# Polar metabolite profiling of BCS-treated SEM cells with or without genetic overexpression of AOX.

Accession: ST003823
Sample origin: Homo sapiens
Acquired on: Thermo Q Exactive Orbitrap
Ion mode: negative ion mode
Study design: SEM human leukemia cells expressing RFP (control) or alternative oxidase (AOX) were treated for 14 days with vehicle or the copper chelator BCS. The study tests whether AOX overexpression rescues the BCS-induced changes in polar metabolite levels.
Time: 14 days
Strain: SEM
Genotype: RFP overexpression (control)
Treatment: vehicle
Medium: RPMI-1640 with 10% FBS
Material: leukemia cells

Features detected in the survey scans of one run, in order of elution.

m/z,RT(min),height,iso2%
306.967,1.89,3.6e5,-
269.212,1.89,3.4e5,-
150.014,1.89,3.4e5,-
239.129,1.89,3.4e5,-
248.080,1.89,3.4e5,-
316.011,1.89,2.8e5,-
251.096,1.89,2.5e5,-
289.024,1.89,2.2e5,-
394.025,1.89,1.8e5,-
227.202,1.91,1.3e6,-
378.805,1.91,3.9e5,-
309.984,1.91,3.4e5,-
313.148,1.91,1.7e5,-
341.060,1.91,1.6e5,-
792.544,1.91,1.3e6,-
848.608,1.91,1.1e6,-
318.998,1.91,4.7e5,-
213.186,1.91,4.0e5,-
153.992,1.91,4.0e5,-
76.970,1.91,3.1e5,-
699.501,1.91,2.1e5,-
184.960,1.91,2.0e5,-
386.074,1.93,2.0e5,-
505.970,1.93,1.5e5,-
821.578,1.94,1.3e6,-
456.973,1.94,1.2e6,43
744.558,1.94,8.8e5,-
233.155,1.94,4.7e5,-
205.160,1.94,4.3e5,-
332.974,1.94,4.1e5,-
354.102,1.94,3.1e5,-
528.273,1.94,3.1e5,-
616.474,1.94,2.5e5,-
229.986,1.94,2.4e5,-
743.546,1.94,2.4e5,-
716.527,1.94,2.3e5,-
765.574,1.94,2.3e5,-
275.007,1.94,2.2e5,-
181.992,1.94,2.0e5,-
138.986,1.94,1.9e5,-
